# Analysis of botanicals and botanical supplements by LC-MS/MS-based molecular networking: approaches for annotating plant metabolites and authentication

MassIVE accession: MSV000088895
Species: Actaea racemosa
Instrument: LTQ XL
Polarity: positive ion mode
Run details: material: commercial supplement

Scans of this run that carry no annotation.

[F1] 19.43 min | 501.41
202.88:58 339.34:61 349.16:999 350.25:112 355.25:626 356.26:98 365.14:57 432.99:49 439.40:51 443.20:66 455.06:55 465.19:52 468.70:53 469.47:79 470.27:61 471.44:48 472.57:78 483.35:146

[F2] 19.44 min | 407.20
259.04:259 271.09:228 277.34:341 286.28:207 305.16:372 333.18:210 335.38:166 347.18:165 349.25:999 361.09:275 375.29:331 376.78:658 387.41:219 388.17:404 389.36:983 398.23:297 398.85:203 407.23:201

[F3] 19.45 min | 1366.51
710.38:114 834.15:204 872.88:122 1042.65:596 1210.57:121 1261.90:273 1278.39:353 1279.36:145 1293.27:119 1331.38:379 1332.04:190 1335.16:429 1340.54:307 1345.69:183 1347.63:225 1351.04:751 1352.35:417 1355.77:999

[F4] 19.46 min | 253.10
123.04:231 137.07:122 138.97:105 165.03:297 177.00:128 179.08:140 193.01:259 194.01:349 195.08:635 197.07:126 207.08:353 210.61:128 221.09:999 225.00:109 234.41:146 235.19:578 238.61:136 252.80:115

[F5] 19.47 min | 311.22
122.94:126 136.96:73 163.06:60 170.73:41 181.05:55 195.08:125 207.09:41 237.16:266 241.15:40 242.89:38 251.12:150 252.10:137 253.16:169 278.44:63 279.13:999 292.47:64 293.16:146 297.31:35

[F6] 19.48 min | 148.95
92.93:89 104.95:77 106.99:106 116.84:999 121.02:151 130.94:97 132.93:38 133.93:34 149.00:49

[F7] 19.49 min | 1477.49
1043.67:275 1088.53:105 1098.38:72 1188.93:156 1340.67:149 1380.71:999 1421.94:94 1428.48:82 1430.20:39 1456.80:628 1460.77:788 1477.17:543

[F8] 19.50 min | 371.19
158.94:38 235.04:577 239.13:32 285.21:36 297.05:35 310.40:33 311.17:54 312.16:63 325.19:96 327.11:52 334.92:37 338.94:338 340.02:99 352.11:68 353.27:161 355.04:999

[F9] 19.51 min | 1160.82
510.76:440 875.92:344 908.03:211 957.47:629 1027.78:468 1054.47:621 1100.89:409 1124.11:380 1126.33:912 1127.67:285 1128.48:392 1129.84:420 1135.05:495 1141.36:999 1144.22:680 1145.10:848 1149.25:716 1154.84:784

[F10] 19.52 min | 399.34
168.99:97 181.05:61 197.11:259 253.13:395 254.41:96 255.15:188 267.25:64 269.09:69 311.26:219 313.42:62 325.22:181 339.27:183 353.21:105 354.91:139 367.19:585 381.13:999 382.24:336 389.95:92

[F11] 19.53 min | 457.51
215.22:175 235.20:154 325.23:234 337.39:261 351.21:167 381.55:149 383.16:367 389.36:193 395.29:168 397.16:616 411.09:589 412.12:195 415.87:220 419.24:355 425.30:895 428.18:149 439.26:999 440.35:415

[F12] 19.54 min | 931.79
489.48:286 573.20:329 792.77:237 803.87:217 827.20:619 857.83:297 861.61:232 865.35:219 871.56:502 872.82:340 886.17:197 894.82:673 898.01:267 910.51:307 913.20:999 913.82:290 922.81:239 923.43:203

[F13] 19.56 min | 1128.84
633.38:182 769.40:111 916.35:913 917.39:109 951.40:174 1044.62:96 1089.47:178 1090.63:308 1092.11:604 1092.89:203 1108.35:131 1109.35:118 1111.65:238 1112.98:282 1114.71:813 1115.63:304 1119.01:999 1125.58:311

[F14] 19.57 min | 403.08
213.08:62 226.93:93 237.14:50 238.96:999 240.07:63 266.27:55 294.98:141 328.28:38 329.35:37 343.15:74 345.09:36 359.10:71 370.32:71 371.30:83 384.25:107 385.11:66 388.14:35 392.97:50

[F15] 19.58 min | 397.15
181.15:100 209.09:231 236.99:98 251.15:170 265.20:161 267.44:159 269.11:113 303.96:114 307.26:168 309.07:270 322.61:169 323.33:250 337.27:485 339.22:202 365.21:689 368.80:140 378.25:265 379.18:999

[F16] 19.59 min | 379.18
177.00:189 193.14:149 199.03:999 202.96:571 216.21:122 217.05:107 228.07:86 249.11:129 279.20:85 291.27:277 317.23:179 319.21:392 321.26:258 335.20:159 347.32:219 348.84:340 361.11:774 379.22:86

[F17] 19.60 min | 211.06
123.02:208 138.89:331 141.01:125 150.94:163 152.99:321 155.04:184 164.85:93 166.52:221 169.15:304 178.11:124 179.10:209 180.81:77 182.20:168 183.13:178 193.02:999 195.09:134 196.22:250 211.02:79

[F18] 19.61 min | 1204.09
1021.71:252 1060.49:129 1081.21:418 1093.60:472 1125.13:213 1135.64:103 1137.82:115 1158.58:260 1164.06:93 1167.33:381 1171.93:388 1173.02:87 1184.90:407 1186.87:999 1189.40:699 1191.00:236 1191.99:340 1193.38:597

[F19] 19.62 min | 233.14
96.90:77 147.06:238 149.08:57 159.09:54 160.99:410 173.14:151 174.99:401 177.19:63 187.00:115 189.06:118 197.11:118 201.04:99 205.06:91 214.97:999 217.27:142 218.29:96 225.36:48 233.07:166

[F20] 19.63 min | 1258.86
899.04:206 919.59:145 970.59:355 1061.40:287 1098.72:172 1137.77:202 1201.64:137 1211.88:183 1218.27:185 1226.34:619 1231.19:262 1236.29:284 1237.64:381 1239.26:999 1241.40:432 1244.05:403 1245.24:606 1245.91:366

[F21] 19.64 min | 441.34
231.02:345 269.33:156 311.30:171 327.30:193 353.30:229 367.21:534 381.26:651 382.30:199 383.18:477 395.15:959 397.24:190 403.10:999 408.57:170 409.39:556 416.44:218 417.99:167 423.17:781 424.43:163

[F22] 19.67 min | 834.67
286.23:194 304.15:95 374.26:58 435.56:66 664.61:84 671.02:58 685.69:62 720.77:59 743.93:60 756.00:85 756.63:113 772.61:76 773.53:174 774.70:999 775.60:249 816.49:255 817.80:69 834.63:119

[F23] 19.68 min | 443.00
212.91:72 215.05:70 233.20:77 255.11:298 311.10:94 341.13:98 369.28:133 379.12:92 383.27:165 385.21:122 397.15:999 410.48:71 411.16:120 413.24:156 414.48:169 424.34:145 425.20:246 427.05:62

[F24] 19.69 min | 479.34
305.17:147 375.01:222 388.34:173 391.20:226 413.44:295 419.13:429 421.00:557 432.72:260 447.18:205 448.24:304 449.50:215 457.33:332 461.28:999 462.35:406 468.13:162 469.63:362 470.82:217 479.42:219

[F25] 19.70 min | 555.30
259.03:126 323.17:98 361.19:999 362.08:151 466.42:189 495.44:165 497.14:182 509.05:212 518.21:103 519.17:237 522.54:232 523.49:323 524.38:154 536.47:273 537.20:333 540.31:146 545.46:126 549.26:105

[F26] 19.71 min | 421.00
191.09:110 227.10:138 233.04:395 249.08:337 258.18:136 269.96:181 275.18:114 293.13:386 359.25:114 361.23:150 363.05:559 375.25:207 376.40:137 388.32:171 389.39:201 391.26:215 402.23:104 403.22:999

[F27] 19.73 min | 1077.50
739.67:356 751.61:231 838.01:215 848.75:212 878.48:447 961.51:510 968.60:500 982.51:279 997.29:353 1009.19:656 1016.67:287 1039.93:291 1046.56:999 1052.35:310 1058.73:407 1061.34:737 1062.37:259 1066.47:542

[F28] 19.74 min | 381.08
187.10:199 193.14:193 223.18:317 232.98:224 235.17:250 251.08:298 267.19:282 270.38:198 293.32:344 306.94:369 320.53:193 321.26:722 322.36:203 323.20:794 335.01:272 349.21:447 362.51:570 363.24:999

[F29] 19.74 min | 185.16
97.09:58 106.95:144 120.90:103 125.01:281 128.91:56 135.18:221 139.09:315 141.12:133 143.11:259 143.82:97 147.06:55 148.97:89 152.96:999 156.19:107 157.14:501 167.07:739 170.11:145 185.12:305

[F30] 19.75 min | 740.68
321.33:31 471.40:39 495.56:40 512.45:64 513.46:37 530.41:287 531.53:83 548.50:380 549.57:56 626.51:31 644.63:36 662.50:638 663.63:193 680.52:999 681.58:325 721.56:35 722.53:62 723.36:36

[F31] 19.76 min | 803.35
305.03:64 369.16:65 562.62:68 666.12:75 667.13:77 675.58:73 690.63:95 723.39:71 734.97:90 742.61:156 743.67:195 756.88:107 758.08:73 767.22:154 779.92:112 784.47:157 785.76:341 803.50:999

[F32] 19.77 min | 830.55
286.17:247 727.54:36 734.51:42 752.60:274 756.88:37 770.53:999 771.63:47 812.47:437

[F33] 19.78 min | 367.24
162.96:158 178.93:143 237.13:452 249.20:184 251.04:135 253.14:156 279.30:406 289.15:127 293.20:465 303.24:137 305.22:230 307.18:797 309.28:934 321.04:176 330.77:164 335.27:837 349.24:999 350.53:179

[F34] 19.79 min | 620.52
424.37:40 434.47:57 452.50:219 470.41:176 488.42:62 584.50:157 602.48:999 603.44:46

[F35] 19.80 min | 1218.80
640.55:181 705.82:123 749.18:162 768.80:145 837.87:195 872.10:722 1017.93:208 1088.30:429 1101.92:144 1103.08:230 1167.40:146 1178.05:134 1194.05:188 1194.70:245 1201.72:999 1202.52:256 1204.90:443 1211.99:271

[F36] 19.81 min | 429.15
253.06:153 261.06:146 286.16:100 341.08:460 343.22:100 355.34:98 358.41:116 369.17:113 383.08:406 390.01:204 393.23:115 396.52:248 397.32:255 398.93:999 401.21:151 410.35:267 411.23:331 420.12:182

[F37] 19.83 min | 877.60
257.20:37 685.61:92 798.49:83 799.65:78 816.91:328 817.60:999 818.65:91 858.62:252 859.58:85 877.67:40

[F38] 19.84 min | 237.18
122.97:122 124.76:89 137.11:95 138.96:129 150.23:161 163.28:82 176.97:999 178.98:444 190.85:129 195.11:129 204.93:398 207.13:839 208.26:73 209.15:205 217.09:155 219.06:515 222.17:134 223.04:159

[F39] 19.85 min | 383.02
181.07:271 209.24:404 211.18:257 223.03:275 235.27:426 237.19:231 253.06:216 295.28:705 307.89:240 309.18:310 322.32:299 323.20:488 324.42:186 325.38:372 351.22:999 355.20:183 364.20:618 365.10:845

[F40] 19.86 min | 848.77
304.24:168 744.43:46 752.48:31 770.65:189 771.67:43 780.64:33 788.55:999 789.66:407 830.54:132 831.68:41 837.54:69 839.76:30 848.66:37

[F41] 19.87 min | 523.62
226.88:270 351.16:432 356.24:223 397.39:527 450.10:267 463.84:225 465.17:533 477.16:227 479.36:275 491.15:447 492.41:300 493.30:264 494.40:268 505.13:999 506.18:311 514.16:297 515.34:291 523.78:295

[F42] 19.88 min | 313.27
122.81:36 181.06:38 195.09:51 225.23:69 239.16:70 241.12:999 242.23:52 252.98:74 253.94:38 255.08:124 267.21:90 272.06:40 280.32:61 281.09:260 282.91:44 295.20:321 296.22:85 304.22:110

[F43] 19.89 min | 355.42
223.08:33 225.01:66 251.19:42 265.71:40 267.03:999 267.99:98 269.01:35 281.15:49 284.96:183 295.04:118 297.27:123 311.30:100 323.23:142 337.20:235 338.23:46 339.17:35 340.16:36

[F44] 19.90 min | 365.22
175.22:66 184.98:479 193.15:58 203.03:999 217.17:82 251.17:56 277.16:262 297.23:140 305.11:396 307.14:340 319.07:137 329.24:79 332.64:64 333.29:175 337.08:90 347.21:545 349.88:86 356.56:83

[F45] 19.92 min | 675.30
413.24:168 483.32:150 525.38:291 543.54:457 559.13:362 606.80:305 614.36:168 615.31:169 629.19:240 631.05:184 643.42:216 645.79:306 648.36:150 655.62:209 656.69:999 657.67:894 658.58:230 675.65:406

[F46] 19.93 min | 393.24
139.19:90 193.12:95 291.21:102 305.20:252 309.15:93 331.10:117 333.11:193 335.03:384 349.16:99 360.51:210 361.23:313 362.23:85 364.26:209 372.32:84 375.20:999 376.51:109 384.11:176 393.39:460

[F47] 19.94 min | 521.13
195.12:142 231.93:183 239.14:151 254.06:177 261.35:227 283.03:164 348.98:161 433.15:142 461.39:198 485.25:159 488.45:170 489.82:239 490.64:252 498.47:230 502.31:246 503.24:548 504.64:174 512.45:999

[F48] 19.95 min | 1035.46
884.44:308 921.22:472 931.36:561 966.77:490 969.32:420 974.81:523 975.87:289 988.55:406 990.29:389 992.53:430 1002.94:371 1003.76:316 1006.87:581 1011.06:999 1016.76:294 1020.51:387 1024.04:409 1026.52:293

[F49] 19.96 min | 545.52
283.29:289 374.50:462 391.18:279 428.96:304 438.55:287 441.11:342 477.50:562 486.89:382 499.09:999 505.49:553 509.15:470 513.36:887 523.74:602 526.27:386 527.44:699 528.73:459 536.49:484 545.42:325

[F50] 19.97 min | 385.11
194.83:247 197.19:249 211.15:211 253.05:471 255.15:370 267.17:167 269.16:204 309.46:248 310.97:999 324.29:253 325.21:476 327.14:361 352.66:165 353.27:211 364.14:195 366.17:259 367.27:852 375.45:278

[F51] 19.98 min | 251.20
122.94:102 125.06:87 134.80:56 144.94:75 157.04:72 167.09:71 169.08:55 171.08:67 191.11:300 193.12:999 195.14:113 205.08:206 209.07:140 218.95:429 223.08:230 233.13:817 236.31:52 251.16:107

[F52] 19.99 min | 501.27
347.31:298 355.19:873 389.09:241 405.28:276 427.33:254 439.41:268 440.57:236 443.45:238 455.16:319 457.18:386 464.32:363 465.08:237 469.17:999 470.53:325 482.75:482 483.50:337 485.25:241 492.89:267

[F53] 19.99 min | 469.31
280.94:338 283.25:254 349.26:330 351.29:273 352.58:288 381.32:392 395.22:274 400.94:376 409.31:324 411.08:557 423.20:251 425.10:523 432.69:336 437.30:999 438.37:407 451.23:949 452.20:310 459.79:652

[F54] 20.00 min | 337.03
219.11:143 221.14:113 249.15:189 259.47:139 263.15:84 264.46:86 277.16:685 279.20:795 290.19:89 293.24:160 301.18:84 304.11:111 305.16:737 308.25:84 318.09:117 319.27:999 321.25:224 322.14:94

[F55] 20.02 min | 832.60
286.08:51 754.07:56 754.71:101 771.67:198 772.57:999 773.64:37 813.83:65 814.71:69

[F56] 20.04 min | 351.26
208.96:86 217.41:110 221.01:125 237.21:159 249.12:101 251.18:247 263.25:190 277.30:93 291.19:579 293.20:999 294.53:131 305.18:156 315.40:116 319.28:435 324.18:123 333.25:904 337.13:151 341.75:139

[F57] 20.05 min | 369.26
181.10:230 197.01:458 237.07:300 251.11:275 255.12:304 269.14:398 281.23:284 286.12:627 295.25:813 304.30:499 309.23:352 310.66:318 311.34:911 312.65:385 323.18:233 327.03:308 337.23:694 351.21:999

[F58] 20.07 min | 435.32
203.09:156 251.18:50 273.36:64 301.23:46 333.31:50 347.21:43 366.78:80 374.99:75 377.23:188 389.36:149 391.23:999 392.35:52 399.05:45 403.18:174 405.83:61 417.21:401 419.70:53 426.47:97

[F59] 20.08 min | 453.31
267.09:253 281.08:354 295.21:232 303.32:188 323.34:368 337.09:256 351.38:235 365.32:431 379.22:254 385.07:348 393.26:613 395.35:286 421.27:480 423.34:208 431.41:195 434.49:777 435.37:999 444.50:524

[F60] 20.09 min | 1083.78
625.75:356 814.90:222 928.49:347 955.94:324 1023.69:224 1026.60:192 1032.92:429 1037.48:298 1039.97:196 1040.83:240 1057.03:201 1060.18:179 1063.14:999 1066.35:898 1067.65:410 1070.49:377 1073.43:424 1074.99:256
